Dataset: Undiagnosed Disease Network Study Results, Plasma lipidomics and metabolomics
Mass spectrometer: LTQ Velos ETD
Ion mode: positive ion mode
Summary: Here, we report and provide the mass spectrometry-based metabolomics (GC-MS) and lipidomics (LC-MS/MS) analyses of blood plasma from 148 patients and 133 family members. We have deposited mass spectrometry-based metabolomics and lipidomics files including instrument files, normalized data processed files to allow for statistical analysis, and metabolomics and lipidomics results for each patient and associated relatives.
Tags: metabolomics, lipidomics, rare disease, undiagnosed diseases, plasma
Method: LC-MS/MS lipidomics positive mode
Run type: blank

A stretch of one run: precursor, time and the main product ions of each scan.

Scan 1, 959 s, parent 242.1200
| m/z | rel. int. |
|---|---|
| 225.2511 | 100 |
| 224.0933 | 70 |
| 196.1807 | 40 |
| 182.1675 | 33 |
| 200.0029 | 24 |
| 184.0838 | 19 |
| 200.9062 | 11 |
| 181.2047 | 11 |
| 225.9269 | 10 |
| 187.1424 | 10 |
| 142.0254 | 10 |
| 93.0488 | 9 |
| 199.1938 | 7 |
| 206.1059 | 6 |
| 172.1369 | 5 |
| 214.0655 | 4 |
| 137.8572 | 4 |
| 180.2060 | 4 |

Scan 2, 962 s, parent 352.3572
| m/z | rel. int. |
|---|---|
| 352.3601 | 100 |
| 334.2739 | 13 |
| 172.9303 | 12 |
| 220.1102 | 8 |
| 335.3706 | 7 |
| 294.8868 | 4 |
| 293.2247 | 4 |
| 238.1153 | 3 |
| 292.2662 | 3 |
| 86.1064 | 3 |
| 222.2136 | 3 |
| 164.0743 | 3 |
| 344.6997 | 3 |
| 294.0720 | 2 |
| 249.1445 | 2 |
| 247.0992 | 2 |
| 310.2283 | 2 |
| 278.1282 | 2 |

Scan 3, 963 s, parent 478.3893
| m/z | rel. int. |
|---|---|
| 460.1967 | 100 |
| 461.2581 | 64 |
| 391.3490 | 24 |
| 419.2012 | 23 |
| 420.4313 | 18 |
| 418.2307 | 15 |
| 343.1509 | 15 |
| 436.1521 | 14 |
| 393.0246 | 13 |
| 168.0506 | 12 |
| 469.9311 | 10 |
| 415.1367 | 9 |
| 313.2661 | 7 |
| 359.1406 | 6 |
| 357.1482 | 6 |
| 433.3485 | 6 |
| 442.2337 | 6 |
| 421.3637 | 6 |

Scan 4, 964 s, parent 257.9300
| m/z | rel. int. |
|---|---|
| 241.1024 | 100 |
| 215.1357 | 34 |
| 239.1432 | 34 |
| 240.2824 | 25 |
| 212.0535 | 18 |
| 233.0383 | 17 |
| 147.1064 | 15 |
| 141.0760 | 11 |
| 215.9769 | 11 |
| 223.1497 | 10 |
| 111.0624 | 9 |
| 187.1489 | 9 |
| 90.1168 | 8 |
| 210.0515 | 7 |
| 155.1754 | 6 |
| 165.0313 | 6 |
| 196.1136 | 6 |
| 84.9979 | 5 |

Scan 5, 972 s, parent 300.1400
| m/z | rel. int. |
|---|---|
| 283.1913 | 100 |
| 282.1996 | 73 |
| 254.2761 | 38 |
| 258.0162 | 26 |
| 241.1210 | 19 |
| 199.0758 | 12 |
| 212.1275 | 11 |
| 240.1688 | 11 |
| 160.0845 | 11 |
| 188.0420 | 9 |
| 264.2622 | 8 |
| 161.9234 | 6 |
| 258.9629 | 5 |
| 123.0163 | 4 |
| 176.2093 | 3 |
| 214.8552 | 3 |
| 97.0711 | 3 |
| 225.0761 | 3 |

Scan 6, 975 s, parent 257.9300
| m/z | rel. int. |
|---|---|
| 241.1401 | 100 |
| 197.1135 | 50 |
| 240.2110 | 48 |
| 199.2033 | 41 |
| 216.0049 | 28 |
| 198.0647 | 22 |
| 230.2383 | 22 |
| 170.8768 | 20 |
| 161.1530 | 19 |
| 165.1158 | 18 |
| 173.8181 | 15 |
| 195.0121 | 12 |
| 223.2126 | 12 |
| 137.0520 | 11 |
| 132.1032 | 8 |
| 201.2487 | 8 |
| 140.1053 | 8 |
| 129.0022 | 7 |

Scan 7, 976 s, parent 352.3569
| m/z | rel. int. |
|---|---|
| 334.3563 | 100 |
| 335.3427 | 54 |
| 171.1756 | 52 |
| 220.1238 | 42 |
| 218.1548 | 40 |
| 173.1124 | 27 |
| 307.2327 | 25 |
| 278.2020 | 23 |
| 237.2520 | 16 |
| 172.1867 | 16 |
| 115.0798 | 13 |
| 221.0874 | 13 |
| 306.2693 | 12 |
| 181.0499 | 12 |
| 293.2911 | 11 |
| 219.2502 | 11 |
| 194.1388 | 10 |
| 309.0611 | 10 |

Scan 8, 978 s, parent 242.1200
| m/z | rel. int. |
|---|---|
| 224.1246 | 100 |
| 182.0564 | 75 |
| 200.0016 | 41 |
| 196.1890 | 35 |
| 183.1689 | 27 |
| 81.0499 | 22 |
| 225.1776 | 14 |
| 181.1924 | 13 |
| 127.0981 | 11 |
| 118.0891 | 11 |
| 184.0011 | 8 |
| 112.0341 | 7 |
| 127.9128 | 7 |
| 214.0622 | 7 |
| 198.0795 | 7 |
| 207.1424 | 6 |
| 215.8374 | 6 |
| 142.1832 | 6 |

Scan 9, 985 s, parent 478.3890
| m/z | rel. int. |
|---|---|
| 460.3189 | 100 |
| 461.2611 | 41 |
| 391.0653 | 29 |
| 420.2099 | 16 |
| 419.2362 | 14 |
| 469.8360 | 13 |
| 442.2244 | 8 |
| 462.1526 | 7 |
| 437.1553 | 7 |
| 348.2408 | 6 |
| 167.7926 | 6 |
| 417.9616 | 6 |
| 405.1101 | 6 |
| 421.2290 | 6 |
| 443.3062 | 5 |
| 382.3639 | 5 |
| 433.9809 | 5 |
| 415.2986 | 5 |

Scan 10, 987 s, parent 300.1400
| m/z | rel. int. |
|---|---|
| 283.1009 | 100 |
| 282.1627 | 72 |
| 240.1932 | 15 |
| 241.2559 | 15 |
| 270.3075 | 15 |
| 219.9685 | 13 |
| 258.1982 | 13 |
| 272.9654 | 10 |
| 242.1686 | 8 |
| 264.3184 | 8 |
| 154.0496 | 6 |
| 146.1235 | 6 |
| 155.1305 | 5 |
| 194.0329 | 5 |
| 86.1098 | 5 |
| 259.0063 | 5 |
| 96.9444 | 5 |
| 199.0816 | 5 |

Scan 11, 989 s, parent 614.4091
| m/z | rel. int. |
|---|---|
| 597.3879 | 100 |
| 415.1773 | 35 |
| 596.4574 | 33 |
| 528.9797 | 21 |
| 595.5047 | 9 |
| 341.1860 | 9 |
| 584.4471 | 8 |
| 579.3619 | 8 |
| 551.2269 | 7 |
| 556.2551 | 7 |
| 530.1990 | 6 |
| 554.3053 | 5 |
| 572.3771 | 5 |
| 585.4399 | 5 |
| 357.1940 | 4 |

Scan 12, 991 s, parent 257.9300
| m/z | rel. int. |
|---|---|
| 240.2242 | 100 |
| 241.1463 | 78 |
| 223.2219 | 35 |
| 198.0826 | 33 |
| 239.2248 | 29 |
| 226.2781 | 27 |
| 216.0155 | 19 |
| 199.0250 | 14 |
| 119.8631 | 12 |
| 140.1137 | 12 |
| 213.1761 | 11 |
| 147.0475 | 11 |
| 166.1684 | 10 |
| 200.1589 | 10 |
| 201.0180 | 9 |
| 123.0281 | 9 |
| 210.8001 | 8 |
| 100.1221 | 8 |

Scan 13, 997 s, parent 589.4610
| m/z | rel. int. |
|---|---|
| 531.3688 | 100 |
| 571.4975 | 75 |
| 589.4681 | 37 |
| 529.3617 | 32 |
| 570.4317 | 14 |
| 401.2213 | 13 |
| 530.2742 | 11 |
| 504.0123 | 11 |
| 526.9679 | 10 |
| 525.8294 | 9 |
| 572.3439 | 9 |
| 553.1921 | 9 |
| 505.0713 | 9 |
| 546.9025 | 7 |
| 547.9240 | 7 |
| 543.4105 | 7 |
| 555.2130 | 6 |
| 515.2281 | 6 |

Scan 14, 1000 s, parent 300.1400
| m/z | rel. int. |
|---|---|
| 283.2006 | 100 |
| 282.2008 | 38 |
| 254.2138 | 28 |
| 199.1158 | 20 |
| 226.1837 | 13 |
| 266.1321 | 13 |
| 258.0518 | 12 |
| 240.8737 | 11 |
| 268.3024 | 10 |
| 281.2078 | 6 |
| 185.1121 | 5 |
| 255.2186 | 5 |
| 215.0675 | 4 |
| 205.2108 | 4 |
| 110.9634 | 3 |
| 195.0287 | 3 |
| 257.2068 | 3 |
| 191.2351 | 3 |

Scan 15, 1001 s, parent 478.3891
| m/z | rel. int. |
|---|---|
| 460.3934 | 100 |
| 461.3592 | 41 |
| 419.0802 | 38 |
| 418.1706 | 22 |
| 391.3035 | 21 |
| 393.0445 | 16 |
| 420.2921 | 15 |
| 357.0616 | 12 |
| 470.2646 | 12 |
| 459.6579 | 11 |
| 393.9784 | 10 |
| 349.1321 | 9 |
| 437.1964 | 9 |
| 442.3503 | 8 |
| 403.4355 | 8 |
| 297.1542 | 8 |
| 279.1371 | 7 |
| 443.3259 | 7 |

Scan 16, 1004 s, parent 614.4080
| m/z | rel. int. |
|---|---|
| 597.4280 | 100 |
| 415.2189 | 36 |
| 596.5493 | 36 |
| 529.1039 | 18 |
| 584.3990 | 14 |
| 579.2806 | 8 |
| 595.5163 | 8 |
| 530.1285 | 7 |
| 555.2136 | 7 |
| 553.8624 | 5 |
| 227.1758 | 5 |
| 572.4086 | 4 |
| 578.2854 | 4 |

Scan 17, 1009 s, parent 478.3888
| m/z | rel. int. |
|---|---|
| 167.9937 | 100 |
| 358.1516 | 31 |
| 164.9202 | 20 |
| 478.3937 | 20 |
| 343.1321 | 15 |
| 357.1492 | 11 |
| 393.0848 | 10 |
| 460.2286 | 9 |
| 348.3262 | 8 |
| 338.0129 | 8 |
| 359.1523 | 8 |
| 90.8780 | 7 |
| 116.8888 | 7 |
| 97.1010 | 7 |
| 222.2188 | 7 |
| 432.1783 | 6 |

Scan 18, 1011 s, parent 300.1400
| m/z | rel. int. |
|---|---|
| 283.1891 | 100 |
| 282.2138 | 33 |
| 106.1236 | 17 |
| 240.2913 | 15 |
| 258.1526 | 11 |
| 272.2860 | 10 |
| 123.9857 | 9 |
| 254.9841 | 8 |
| 212.0957 | 8 |
| 245.0605 | 7 |
| 199.1805 | 7 |
| 118.9754 | 6 |
| 99.1108 | 6 |
| 280.8068 | 5 |
| 240.9369 | 4 |
| 268.2444 | 4 |
| 264.9666 | 4 |
| 256.2578 | 4 |

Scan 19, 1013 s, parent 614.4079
| m/z | rel. int. |
|---|---|
| 597.4026 | 100 |
| 415.1596 | 37 |
| 596.2939 | 29 |
| 529.0947 | 17 |
| 341.2358 | 8 |
| 530.1541 | 8 |
| 584.3516 | 8 |
| 553.7441 | 7 |
| 579.3223 | 6 |
| 585.5602 | 5 |
| 578.6042 | 5 |
| 558.4771 | 4 |
| 551.1605 | 4 |
| 177.0026 | 4 |

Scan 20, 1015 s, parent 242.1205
| m/z | rel. int. |
|---|---|
| 182.0430 | 100 |
| 224.0483 | 80 |
| 225.1381 | 53 |
| 200.0385 | 31 |
| 156.0932 | 27 |
| 183.0503 | 14 |
| 213.1578 | 12 |
| 86.1145 | 11 |
| 135.0618 | 10 |
| 168.1945 | 10 |
| 167.1684 | 10 |
| 196.0371 | 9 |
| 164.1696 | 8 |
| 205.0881 | 6 |
| 88.0837 | 6 |
| 128.0245 | 4 |
| 81.0596 | 4 |
| 214.9795 | 4 |

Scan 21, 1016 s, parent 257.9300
| m/z | rel. int. |
|---|---|
| 241.2400 | 100 |
| 239.1103 | 47 |
| 214.9413 | 43 |
| 199.2439 | 22 |
| 212.2066 | 21 |
| 182.8466 | 17 |
| 216.2158 | 14 |
| 85.0974 | 12 |
| 223.1979 | 10 |
| 188.1830 | 9 |
| 198.0268 | 8 |
| 131.1685 | 8 |
| 115.0599 | 7 |
| 181.9002 | 7 |
| 111.0785 | 6 |
| 217.1184 | 6 |
| 127.0027 | 4 |
| 123.0111 | 4 |

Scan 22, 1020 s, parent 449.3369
| m/z | rel. int. |
|---|---|
| 431.2118 | 100 |
| 440.4804 | 33 |
| 389.2476 | 31 |
| 432.1279 | 28 |
| 391.2852 | 13 |
| 387.3909 | 11 |
| 408.1534 | 9 |
| 368.9753 | 9 |
| 333.3161 | 9 |
| 393.0550 | 9 |
| 407.2626 | 7 |
| 307.0837 | 6 |
| 413.4328 | 6 |
| 349.2933 | 6 |
| 318.1982 | 6 |
| 351.2640 | 5 |
| 123.0930 | 5 |
| 293.1699 | 5 |

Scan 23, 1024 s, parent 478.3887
| m/z | rel. int. |
|---|---|
| 460.2327 | 100 |
| 461.2771 | 61 |
| 418.2169 | 23 |
| 391.2357 | 22 |
| 393.0965 | 16 |
| 443.3333 | 15 |
| 419.3281 | 14 |
| 357.0510 | 12 |
| 168.0785 | 9 |
| 420.1952 | 8 |
| 421.2124 | 7 |
| 415.0375 | 7 |
| 425.3925 | 6 |
| 279.2319 | 6 |
| 151.0858 | 6 |
| 349.2812 | 6 |
| 347.2884 | 6 |
| 376.4170 | 5 |

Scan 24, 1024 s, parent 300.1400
| m/z | rel. int. |
|---|---|
| 283.2724 | 100 |
| 282.2905 | 59 |
| 240.8235 | 34 |
| 258.1132 | 19 |
| 212.0463 | 18 |
| 242.0835 | 14 |
| 217.0040 | 14 |
| 200.9038 | 13 |
| 215.2038 | 9 |
| 272.2729 | 7 |
| 198.2089 | 7 |
| 230.7932 | 6 |
| 269.1974 | 6 |
| 264.2870 | 5 |
| 226.2697 | 3 |
| 127.0989 | 3 |
| 128.0317 | 3 |
| 277.3296 | 3 |

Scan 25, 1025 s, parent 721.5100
| m/z | rel. int. |
|---|---|
| 605.3754 | 100 |
| 661.4387 | 99 |
| 549.3140 | 36 |
| 373.1226 | 12 |
| 493.2538 | 10 |
| 675.3895 | 9 |
| 563.9992 | 9 |
| 328.0425 | 9 |
| 302.1356 | 8 |
| 582.0704 | 8 |
| 140.8284 | 8 |
| 666.3519 | 8 |
| 242.0240 | 7 |
| 103.1167 | 7 |

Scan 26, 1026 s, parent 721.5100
| m/z | rel. int. |
|---|---|
| 661.3205 | 100 |
| 636.0270 | 16 |
| 703.5974 | 16 |
| 636.8790 | 15 |
| 702.9199 | 11 |
| 605.3455 | 9 |
| 704.5728 | 7 |
| 665.4109 | 6 |
| 685.5361 | 5 |
| 647.6252 | 4 |
| 663.0779 | 4 |
| 585.1171 | 4 |
| 659.0286 | 3 |
| 565.7234 | 3 |
| 657.6926 | 3 |
| 662.0418 | 3 |
| 609.1569 | 3 |
| 493.2380 | 3 |

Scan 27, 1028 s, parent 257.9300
| m/z | rel. int. |
|---|---|
| 240.2421 | 100 |
| 241.1491 | 88 |
| 214.9689 | 58 |
| 183.0916 | 33 |
| 171.0533 | 30 |
| 197.9761 | 28 |
| 223.0228 | 27 |
| 239.2056 | 26 |
| 89.0438 | 25 |
| 233.0326 | 22 |
| 197.1172 | 20 |
| 174.8784 | 19 |
| 112.1000 | 18 |
| 198.8406 | 17 |
| 212.8590 | 17 |
| 129.0833 | 16 |
| 222.2537 | 14 |
| 165.1552 | 14 |

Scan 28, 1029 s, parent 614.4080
| m/z | rel. int. |
|---|---|
| 597.3544 | 100 |
| 415.1550 | 41 |
| 596.4297 | 40 |
| 529.1115 | 14 |
| 579.2933 | 10 |
| 584.4053 | 7 |
| 595.7470 | 6 |
| 554.2219 | 6 |
| 585.3695 | 5 |
| 519.9678 | 5 |
| 578.0662 | 4 |
| 492.9515 | 4 |
| 572.3625 | 4 |
| 227.1465 | 4 |
| 551.2296 | 4 |
| 556.2894 | 4 |

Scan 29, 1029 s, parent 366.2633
| m/z | rel. int. |
|---|---|
| 320.2950 | 100 |
| 321.2980 | 29 |
| 331.3358 | 21 |
| 349.3464 | 20 |
| 324.8493 | 19 |
| 284.2943 | 17 |
| 254.9450 | 11 |
| 330.2061 | 9 |
| 143.9738 | 8 |

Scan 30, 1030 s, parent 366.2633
| m/z | rel. int. |
|---|---|
| 349.2943 | 100 |
| 348.2671 | 68 |
| 331.3751 | 38 |
| 320.3484 | 28 |
| 306.1626 | 25 |
| 310.3064 | 13 |
| 322.3910 | 9 |
| 307.1815 | 8 |
| 296.2853 | 6 |
| 337.6535 | 6 |
| 323.8465 | 6 |
| 280.9565 | 6 |
| 123.0826 | 6 |
| 279.0505 | 5 |
| 253.1178 | 5 |
| 97.0787 | 5 |
| 184.1412 | 5 |
| 142.0834 | 4 |

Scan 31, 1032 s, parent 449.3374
| m/z | rel. int. |
|---|---|
| 328.8374 | 100 |
| 321.1534 | 44 |
| 218.9623 | 43 |
| 171.2193 | 40 |
| 163.9249 | 38 |
| 284.0680 | 38 |
| 315.7739 | 37 |
| 269.2383 | 37 |

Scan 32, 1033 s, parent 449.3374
| m/z | rel. int. |
|---|---|
| 431.2890 | 100 |
| 389.0508 | 29 |
| 391.1908 | 20 |
| 432.4218 | 16 |
| 291.2151 | 10 |
| 368.9118 | 9 |
| 403.3766 | 8 |
| 405.1425 | 8 |
| 440.7683 | 8 |
| 361.4164 | 7 |
| 363.9361 | 7 |
| 141.1395 | 7 |
| 138.9557 | 6 |
| 313.2391 | 6 |
| 440.0205 | 5 |
| 414.2448 | 5 |
| 389.9424 | 5 |
| 165.1209 | 5 |

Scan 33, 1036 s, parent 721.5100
| m/z | rel. int. |
|---|---|
| 605.3756 | 100 |
| 661.4385 | 64 |
| 549.3106 | 33 |
| 371.1603 | 24 |
| 372.1671 | 18 |
| 657.1859 | 18 |
| 357.1462 | 18 |
| 555.3865 | 16 |
| 329.7374 | 15 |
| 349.3506 | 15 |
| 680.8646 | 15 |
| 288.3562 | 14 |
| 93.0412 | 14 |
| 369.8931 | 14 |
| 692.3828 | 14 |
| 229.8562 | 14 |
| 638.1917 | 14 |
| 392.1703 | 13 |

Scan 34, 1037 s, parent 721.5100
| m/z | rel. int. |
|---|---|
| 661.3881 | 100 |
| 703.4708 | 49 |
| 702.4785 | 24 |
| 665.4891 | 22 |
| 636.1819 | 21 |
| 637.0557 | 20 |
| 663.3608 | 14 |
| 677.6569 | 12 |
| 605.4320 | 10 |
| 704.4836 | 9 |
| 662.4653 | 8 |
| 647.0470 | 8 |
| 675.3705 | 8 |
| 409.2113 | 8 |
| 609.2607 | 8 |
| 676.7083 | 7 |
| 602.6307 | 7 |
| 666.6359 | 7 |

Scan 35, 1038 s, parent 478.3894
| m/z | rel. int. |
|---|---|
| 460.3405 | 100 |
| 461.3200 | 42 |
| 419.1530 | 22 |
| 420.1649 | 20 |
| 391.3309 | 15 |
| 392.9854 | 14 |
| 357.1240 | 12 |
| 418.3524 | 12 |
| 421.0391 | 11 |
| 469.2977 | 10 |
| 432.3059 | 10 |
| 167.9664 | 10 |
| 449.7972 | 8 |
| 435.0391 | 8 |
| 415.2110 | 7 |
| 446.2455 | 6 |
| 321.2727 | 6 |
| 433.5241 | 6 |

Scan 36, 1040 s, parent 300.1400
| m/z | rel. int. |
|---|---|
| 283.0930 | 100 |
| 282.1294 | 56 |
| 255.3091 | 18 |
| 182.0296 | 15 |
| 283.8086 | 14 |
| 200.0187 | 14 |
| 272.0079 | 12 |
| 227.1488 | 12 |
| 139.1365 | 11 |
| 98.0715 | 10 |
| 285.0025 | 9 |
| 258.0911 | 9 |
| 237.7482 | 9 |
| 271.2457 | 8 |
| 129.0440 | 8 |
| 254.0826 | 7 |
| 263.9834 | 6 |
| 265.0725 | 5 |

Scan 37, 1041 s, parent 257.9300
| m/z | rel. int. |
|---|---|
| 240.1415 | 100 |
| 241.0809 | 77 |
| 197.9933 | 75 |
| 215.0023 | 61 |
| 223.1990 | 39 |
| 172.9803 | 39 |
| 239.1519 | 31 |
| 201.0500 | 29 |
| 196.2468 | 24 |
| 102.9960 | 19 |
| 165.1512 | 18 |
| 230.2557 | 17 |
| 212.1011 | 16 |
| 213.8053 | 16 |
| 184.2021 | 13 |
| 135.9763 | 12 |
| 221.2015 | 12 |
| 140.9923 | 11 |

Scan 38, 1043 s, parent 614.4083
| m/z | rel. int. |
|---|---|
| 597.3676 | 100 |
| 596.4500 | 35 |
| 415.1965 | 28 |
| 529.0036 | 12 |
| 579.2391 | 9 |
| 341.2535 | 7 |
| 584.2938 | 7 |
| 530.0859 | 7 |
| 467.2936 | 6 |
| 595.6332 | 6 |
| 556.2233 | 5 |
| 553.8940 | 5 |
| 227.1446 | 5 |
| 557.3724 | 5 |
| 585.3806 | 4 |
| 572.2596 | 4 |

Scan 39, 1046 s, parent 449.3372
| m/z | rel. int. |
|---|---|
| 431.3645 | 100 |
| 413.2877 | 18 |
| 440.3729 | 17 |
| 432.2455 | 13 |
| 408.1704 | 12 |
| 389.2767 | 11 |
| 391.3291 | 9 |
| 390.1554 | 8 |
| 439.7668 | 8 |
| 369.3114 | 7 |
| 364.2084 | 7 |
| 337.3509 | 6 |
| 393.2766 | 6 |
| 407.0705 | 6 |
| 361.2618 | 5 |
| 335.2345 | 5 |
| 331.2998 | 5 |
| 343.3895 | 5 |

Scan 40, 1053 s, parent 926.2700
| m/z | rel. int. |
|---|---|
| 891.0332 | 100 |
| 431.0724 | 47 |
| 429.0654 | 43 |
| 355.1567 | 28 |
| 430.0971 | 27 |
| 356.0771 | 18 |
| 357.1315 | 17 |
| 371.0889 | 13 |
| 341.0221 | 13 |
| 281.0402 | 12 |
| 373.0280 | 8 |
| 841.3505 | 8 |
| 908.8604 | 8 |
| 416.9767 | 7 |
| 447.2131 | 7 |
| 342.0166 | 7 |
| 445.1847 | 7 |
| 446.2244 | 6 |

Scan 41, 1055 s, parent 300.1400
| m/z | rel. int. |
|---|---|
| 283.1909 | 100 |
| 282.2248 | 56 |
| 265.1646 | 38 |
| 241.1782 | 31 |
| 198.9034 | 27 |
| 240.2298 | 24 |
| 264.2495 | 23 |
| 262.7157 | 22 |
| 272.2773 | 16 |
| 125.0099 | 16 |
| 151.0099 | 15 |
| 109.0890 | 12 |
| 201.1048 | 11 |
| 168.0937 | 10 |
| 213.2318 | 6 |
| 225.1911 | 6 |
| 184.1915 | 5 |
| 224.2040 | 5 |

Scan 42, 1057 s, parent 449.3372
| m/z | rel. int. |
|---|---|
| 431.3050 | 100 |
| 389.2970 | 29 |
| 413.2240 | 19 |
| 432.1727 | 19 |
| 405.1026 | 17 |
| 403.2704 | 12 |
| 335.2955 | 12 |
| 390.1279 | 12 |
| 379.4449 | 11 |
| 395.2350 | 10 |
| 137.0410 | 10 |
| 363.7762 | 10 |
| 329.2159 | 9 |
| 407.0509 | 9 |
| 353.4094 | 9 |
| 238.9831 | 8 |
| 268.8700 | 8 |
| 393.1040 | 8 |

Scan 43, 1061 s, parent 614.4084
| m/z | rel. int. |
|---|---|
| 597.3900 | 100 |
| 415.2291 | 30 |
| 596.4713 | 29 |
| 529.0295 | 11 |
| 584.3698 | 10 |
| 341.2379 | 7 |
| 572.2067 | 6 |
| 578.7206 | 6 |
| 554.3403 | 5 |
| 579.3779 | 5 |
| 227.1471 | 5 |
| 309.3008 | 4 |
| 595.6584 | 4 |

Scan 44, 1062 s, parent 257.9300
| m/z | rel. int. |
|---|---|
| 241.1418 | 100 |
| 240.1673 | 38 |
| 216.0493 | 27 |
| 197.0727 | 24 |
| 198.0002 | 15 |
| 174.8114 | 13 |
| 201.1750 | 11 |
| 214.9583 | 11 |
| 182.9633 | 10 |
| 141.9843 | 10 |
| 146.9539 | 10 |
| 212.0617 | 9 |
| 173.0199 | 8 |
| 131.0657 | 8 |
| 230.2892 | 8 |
| 123.0405 | 8 |
| 172.1558 | 8 |
| 165.0295 | 7 |

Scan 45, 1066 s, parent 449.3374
| m/z | rel. int. |
|---|---|
| 431.2706 | 100 |
| 389.1775 | 27 |
| 413.3676 | 22 |
| 369.3275 | 20 |
| 391.4196 | 17 |
| 432.2275 | 14 |
| 440.3557 | 12 |
| 364.2161 | 11 |
| 408.4290 | 9 |
| 432.9647 | 8 |
| 319.3764 | 8 |
| 403.4513 | 7 |
| 407.2534 | 7 |
| 368.3695 | 6 |
| 386.2771 | 6 |
| 414.1021 | 6 |
| 211.0292 | 6 |
| 373.2711 | 6 |

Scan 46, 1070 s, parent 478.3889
| m/z | rel. int. |
|---|---|
| 460.2808 | 100 |
| 461.2337 | 77 |
| 391.2336 | 27 |
| 443.3737 | 25 |
| 419.1060 | 23 |
| 393.0503 | 17 |
| 418.0924 | 15 |
| 420.0907 | 14 |
| 446.0547 | 11 |
| 434.8604 | 11 |
| 349.2346 | 8 |
| 433.0759 | 7 |
| 436.7533 | 7 |
| 192.9882 | 7 |
| 421.0091 | 7 |
| 268.2139 | 7 |
| 279.3378 | 7 |
| 357.0983 | 6 |

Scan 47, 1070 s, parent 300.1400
| m/z | rel. int. |
|---|---|
| 283.3217 | 100 |
| 282.1768 | 60 |
| 240.9808 | 54 |
| 284.0443 | 22 |
| 181.1916 | 21 |
| 194.8458 | 20 |
| 240.1845 | 19 |
| 212.2014 | 16 |
| 245.2106 | 15 |
| 266.2971 | 12 |
| 168.1259 | 11 |
| 254.1241 | 10 |
| 272.2837 | 6 |
| 116.0776 | 6 |
| 129.1081 | 4 |
| 112.1062 | 3 |
| 264.0996 | 3 |
| 171.0176 | 3 |

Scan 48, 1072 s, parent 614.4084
| m/z | rel. int. |
|---|---|
| 597.3729 | 100 |
| 415.1510 | 42 |
| 596.4301 | 41 |
| 529.0036 | 12 |
| 579.2560 | 11 |
| 572.4064 | 11 |
| 554.1432 | 10 |
| 341.1553 | 9 |
| 584.4520 | 9 |
| 397.2512 | 6 |
| 467.3181 | 5 |
| 555.3038 | 5 |
| 585.3656 | 5 |
| 315.2845 | 5 |

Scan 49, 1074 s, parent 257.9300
| m/z | rel. int. |
|---|---|
| 240.1240 | 100 |
| 241.1470 | 70 |
| 215.0386 | 50 |
| 216.0975 | 47 |
| 239.1637 | 43 |
| 238.2770 | 19 |
| 197.1386 | 19 |
| 198.1230 | 19 |
| 222.0258 | 16 |
| 183.1681 | 15 |
| 229.1487 | 14 |
| 147.0143 | 14 |
| 198.9939 | 14 |
| 82.0401 | 12 |
| 140.9844 | 12 |
| 202.2585 | 11 |
| 226.1757 | 9 |
| 232.0154 | 8 |

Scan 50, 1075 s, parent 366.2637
| m/z | rel. int. |
|---|---|
| 349.2985 | 100 |
| 348.2646 | 63 |
| 331.4098 | 38 |
| 239.9948 | 17 |
| 212.2311 | 14 |
| 306.2953 | 11 |
| 308.2097 | 10 |
| 268.2844 | 10 |
| 278.1929 | 10 |
| 279.1866 | 10 |
| 324.3158 | 9 |
| 281.1659 | 7 |
| 198.2545 | 7 |
| 303.2208 | 7 |
| 340.1896 | 7 |
| 307.0378 | 7 |
| 238.2020 | 6 |
| 358.1710 | 6 |

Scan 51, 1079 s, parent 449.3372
| m/z | rel. int. |
|---|---|
| 431.2683 | 100 |
| 440.3896 | 25 |
| 432.3461 | 17 |
| 389.0909 | 16 |
| 369.0724 | 11 |
| 392.2578 | 10 |
| 391.0535 | 10 |
| 413.4505 | 9 |
| 179.1432 | 9 |
| 403.0742 | 8 |
| 361.3631 | 7 |
| 277.2878 | 6 |
| 429.5246 | 6 |
| 407.3409 | 6 |
| 342.7739 | 6 |
| 363.9697 | 5 |
| 377.0809 | 5 |
| 329.2453 | 5 |

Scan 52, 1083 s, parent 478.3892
| m/z | rel. int. |
|---|---|
| 460.2005 | 100 |
| 461.2492 | 61 |
| 418.9671 | 56 |
| 392.8910 | 18 |
| 391.1794 | 15 |
| 167.8138 | 9 |
| 436.3253 | 9 |
| 442.4320 | 9 |
| 297.2622 | 9 |
| 420.1324 | 8 |
| 437.1007 | 8 |
| 349.1877 | 8 |
| 415.2452 | 8 |
| 421.1659 | 7 |
| 462.1654 | 7 |
| 397.1112 | 6 |
| 255.0948 | 6 |
| 443.3132 | 6 |

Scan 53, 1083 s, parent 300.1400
| m/z | rel. int. |
|---|---|
| 283.1862 | 100 |
| 282.3245 | 53 |
| 252.9104 | 24 |
| 258.1001 | 17 |
| 212.0733 | 17 |
| 221.9691 | 16 |
| 208.9996 | 15 |
| 245.2812 | 13 |
| 199.2566 | 11 |
| 215.1708 | 11 |
| 259.0123 | 10 |
| 178.0203 | 7 |
| 265.2226 | 6 |
| 254.2784 | 5 |
| 195.8676 | 4 |
| 242.0327 | 3 |
| 244.1227 | 3 |
| 169.9664 | 3 |

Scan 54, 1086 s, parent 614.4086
| m/z | rel. int. |
|---|---|
| 614.4056 | 100 |
| 597.4841 | 11 |
| 596.4554 | 4 |
| 415.3120 | 3 |
| 579.2523 | 2 |
| 341.2932 | 1 |
| 556.4520 | 1 |
| 584.3671 | 1 |
| 572.4319 | 1 |
| 528.9882 | 1 |
| 467.4155 | 1 |
| 585.4120 | 1 |
| 529.9789 | 1 |
| 595.6091 | 1 |
| 493.0261 | 1 |

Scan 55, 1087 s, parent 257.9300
| m/z | rel. int. |
|---|---|
| 241.1830 | 100 |
| 240.2259 | 91 |
| 214.9570 | 46 |
| 239.2356 | 29 |
| 198.0843 | 28 |
| 199.0359 | 17 |
| 166.9807 | 17 |
| 229.2270 | 16 |
| 165.0565 | 15 |
| 183.1934 | 15 |
| 156.1141 | 14 |
| 169.1401 | 12 |
| 171.1927 | 12 |
| 226.2070 | 11 |
| 153.1716 | 11 |
| 223.2790 | 10 |
| 103.1332 | 10 |
| 117.1449 | 9 |

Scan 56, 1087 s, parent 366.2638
| m/z | rel. int. |
|---|---|
| 320.2951 | 100 |
| 321.2977 | 42 |
| 284.2954 | 32 |
| 324.8515 | 17 |
| 123.1173 | 15 |
| 331.3361 | 13 |
| 348.2196 | 13 |
| 204.9392 | 11 |
| 109.1005 | 11 |
| 149.1314 | 10 |
| 212.0052 | 10 |
| 331.9351 | 8 |
| 344.9698 | 8 |
| 111.1154 | 8 |
| 276.0547 | 8 |
| 216.9682 | 8 |
| 175.9848 | 8 |
| 246.0555 | 7 |

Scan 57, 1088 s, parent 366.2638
| m/z | rel. int. |
|---|---|
| 349.3732 | 100 |
| 348.2808 | 75 |
| 331.3629 | 38 |
| 279.1727 | 22 |
| 210.0396 | 17 |
| 320.3203 | 16 |
| 307.2229 | 12 |
| 306.0515 | 11 |
| 330.2262 | 9 |
| 357.2908 | 8 |
| 284.3535 | 8 |
| 308.1587 | 7 |
| 288.2856 | 7 |
| 205.1891 | 7 |
| 322.3647 | 7 |
| 254.2929 | 6 |
| 237.1528 | 6 |
| 139.1647 | 6 |

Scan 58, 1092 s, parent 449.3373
| m/z | rel. int. |
|---|---|
| 431.4109 | 100 |
| 389.2766 | 25 |
| 432.4771 | 24 |
| 440.3029 | 12 |
| 364.0079 | 12 |
| 335.1361 | 10 |
| 391.3789 | 8 |
| 319.1958 | 8 |
| 413.4243 | 7 |
| 403.3952 | 7 |
| 393.4429 | 6 |
| 375.3087 | 5 |
| 351.2917 | 5 |
| 257.0661 | 5 |
| 387.2960 | 5 |
| 414.3796 | 4 |
| 422.7540 | 4 |
| 263.2473 | 4 |

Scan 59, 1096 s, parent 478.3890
| m/z | rel. int. |
|---|---|
| 460.2094 | 100 |
| 461.2647 | 45 |
| 391.1060 | 19 |
| 343.0538 | 18 |
| 418.2379 | 16 |
| 419.1176 | 15 |
| 420.2389 | 13 |
| 357.1939 | 10 |
| 392.9333 | 10 |
| 469.9977 | 9 |
| 469.1965 | 8 |
| 347.2050 | 7 |
| 443.2026 | 7 |
| 438.0546 | 7 |
| 432.4205 | 6 |
| 293.1700 | 6 |
| 457.8207 | 5 |
| 348.2998 | 5 |

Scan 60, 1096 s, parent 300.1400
| m/z | rel. int. |
|---|---|
| 283.1824 | 100 |
| 272.2137 | 68 |
| 258.2545 | 67 |
| 240.2168 | 59 |
| 265.8356 | 43 |
| 254.8224 | 36 |
| 245.1504 | 26 |
| 239.2038 | 20 |
| 200.1954 | 16 |
| 241.0430 | 14 |
| 167.9802 | 10 |

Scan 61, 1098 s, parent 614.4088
| m/z | rel. int. |
|---|---|
| 597.3512 | 100 |
| 415.1994 | 31 |
| 596.2948 | 29 |
| 579.3279 | 10 |
| 529.1747 | 9 |
| 584.0833 | 8 |
| 585.2720 | 7 |
| 341.2502 | 6 |
| 227.1133 | 6 |
| 551.1791 | 5 |
| 554.5229 | 5 |
| 605.3943 | 4 |
| 572.2425 | 4 |

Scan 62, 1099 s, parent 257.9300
| m/z | rel. int. |
|---|---|
| 241.1680 | 100 |
| 240.1218 | 90 |
| 215.0127 | 51 |
| 230.2369 | 27 |
| 150.9587 | 24 |
| 226.2082 | 23 |
| 216.0378 | 20 |
| 85.0906 | 20 |
| 213.2437 | 19 |
| 239.1695 | 17 |
| 184.1070 | 17 |
| 121.0404 | 16 |
| 199.0049 | 16 |
| 199.9881 | 14 |
| 227.1527 | 13 |
| 225.2594 | 12 |
| 221.7879 | 12 |
| 138.1367 | 11 |

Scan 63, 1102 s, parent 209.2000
| m/z | rel. int. |
|---|---|
| 190.9724 | 100 |
| 148.9434 | 100 |
| 167.0693 | 44 |
| 139.0549 | 9 |
| 182.2194 | 7 |
| 153.1399 | 3 |
| 191.9022 | 2 |

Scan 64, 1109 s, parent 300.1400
| m/z | rel. int. |
|---|---|
| 283.2874 | 100 |
| 282.1193 | 83 |
| 264.0031 | 49 |
| 238.9893 | 22 |
| 147.1097 | 20 |
| 241.1402 | 13 |
| 254.2115 | 13 |
| 265.2938 | 12 |
| 284.2772 | 9 |
| 153.1221 | 9 |
| 93.0649 | 8 |
| 223.1805 | 8 |
| 168.1540 | 7 |
| 167.1271 | 7 |
| 258.3098 | 7 |
| 136.8977 | 4 |
| 224.9923 | 4 |
| 244.9414 | 4 |

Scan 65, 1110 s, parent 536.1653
| m/z | rel. int. |
|---|---|
| 281.0515 | 100 |
| 299.0622 | 76 |
| 415.0374 | 56 |
| 149.0451 | 52 |
| 344.9769 | 17 |
| 341.0180 | 16 |
| 221.0847 | 14 |
| 147.0659 | 13 |
| 359.0290 | 13 |
| 326.9662 | 12 |
| 223.0640 | 11 |
| 167.0557 | 7 |
| 239.0956 | 5 |
| 503.1079 | 4 |
| 225.0436 | 3 |
| 355.0705 | 3 |

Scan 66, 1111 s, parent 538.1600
| m/z | rel. int. |
|---|---|
| 417.0354 | 100 |
| 283.0487 | 99 |
| 281.0515 | 90 |
| 149.0450 | 82 |
| 301.0594 | 73 |
| 299.0620 | 65 |
| 282.0518 | 42 |
| 300.0624 | 33 |
| 346.9743 | 26 |
| 147.0658 | 23 |
| 343.0156 | 22 |
| 151.0417 | 21 |
| 328.9636 | 16 |
| 221.0847 | 16 |
| 361.0267 | 16 |
| 416.0378 | 15 |
| 415.0370 | 13 |
| 223.0666 | 13 |

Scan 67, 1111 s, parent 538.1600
| m/z | rel. int. |
|---|---|
| 520.9885 | 100 |
| 505.0291 | 46 |
| 282.9811 | 13 |
| 280.9826 | 12 |
| 281.9708 | 6 |
| 298.9183 | 4 |
| 300.9163 | 4 |
| 504.1452 | 3 |
| 519.4675 | 2 |

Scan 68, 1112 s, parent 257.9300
| m/z | rel. int. |
|---|---|
| 240.0112 | 100 |
| 241.1320 | 86 |
| 239.1389 | 31 |
| 212.0359 | 18 |
| 100.1368 | 17 |
| 165.0927 | 16 |
| 173.0102 | 14 |
| 177.1646 | 13 |
| 247.3034 | 13 |
| 217.9419 | 12 |
| 211.0938 | 11 |
| 113.9243 | 11 |
| 215.1357 | 11 |
| 214.0375 | 10 |
| 168.1105 | 9 |
| 181.0867 | 9 |
| 197.1232 | 9 |
| 83.9358 | 8 |

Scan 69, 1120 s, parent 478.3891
| m/z | rel. int. |
|---|---|
| 460.2772 | 100 |
| 461.2985 | 49 |
| 419.2258 | 24 |
| 420.2386 | 18 |
| 443.2491 | 13 |
| 393.0155 | 12 |
| 391.2892 | 11 |
| 343.1936 | 11 |
| 405.3232 | 10 |
| 415.2948 | 10 |
| 462.3114 | 8 |
| 433.3233 | 8 |
| 168.0111 | 8 |
| 442.1943 | 8 |
| 169.0217 | 8 |
| 469.8728 | 7 |
| 357.0468 | 6 |
| 437.2504 | 6 |

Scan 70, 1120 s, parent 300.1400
| m/z | rel. int. |
|---|---|
| 283.2087 | 100 |
| 282.2809 | 35 |
| 159.0662 | 24 |
| 241.1161 | 18 |
| 240.1838 | 18 |
| 272.1269 | 11 |
| 239.0360 | 7 |
| 258.1762 | 7 |
| 164.1864 | 7 |
| 215.0162 | 6 |
| 245.1761 | 6 |
| 256.0130 | 6 |
| 255.2219 | 4 |

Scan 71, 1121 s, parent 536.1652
| m/z | rel. int. |
|---|---|
| 281.0514 | 100 |
| 299.0620 | 74 |
| 415.0371 | 57 |
| 149.0450 | 48 |
| 344.9770 | 18 |
| 341.0178 | 17 |
| 221.0846 | 14 |
| 147.0658 | 13 |
| 359.0287 | 12 |
| 326.9659 | 12 |
| 223.0639 | 10 |
| 167.0556 | 7 |
| 239.0950 | 4 |
| 225.0437 | 4 |
| 503.1086 | 4 |
| 355.0702 | 3 |

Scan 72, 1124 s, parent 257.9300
| m/z | rel. int. |
|---|---|
| 240.1850 | 100 |
| 241.2449 | 96 |
| 239.2016 | 55 |
| 198.1905 | 36 |
| 230.0438 | 31 |
| 183.0972 | 21 |
| 216.2006 | 21 |
| 97.0534 | 20 |
| 147.1278 | 18 |
| 197.2160 | 17 |
| 137.1820 | 16 |
| 155.0161 | 14 |
| 229.2008 | 13 |
| 223.0618 | 13 |
| 146.0069 | 11 |
| 128.9336 | 9 |
| 107.1008 | 8 |
| 167.1114 | 8 |

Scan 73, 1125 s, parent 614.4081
| m/z | rel. int. |
|---|---|
| 597.3711 | 100 |
| 596.3909 | 48 |
| 415.2550 | 38 |
| 579.4069 | 16 |
| 529.1420 | 14 |
| 557.2478 | 9 |
| 227.1253 | 9 |
| 584.3959 | 9 |
| 595.4480 | 8 |
| 555.5590 | 8 |
| 341.2743 | 8 |
| 551.3130 | 7 |
| 572.4178 | 7 |
| 556.4092 | 6 |
| 553.5595 | 6 |
| 585.3680 | 5 |
| 530.2716 | 5 |

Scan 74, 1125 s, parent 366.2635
| m/z | rel. int. |
|---|---|
| 320.2953 | 100 |
| 321.2991 | 43 |
| 284.2944 | 23 |
| 331.3350 | 22 |
| 349.3448 | 16 |
| 324.8506 | 12 |
| 142.1219 | 11 |
| 144.0633 | 9 |
| 97.1013 | 8 |
| 202.1136 | 6 |
| 202.1055 | 6 |
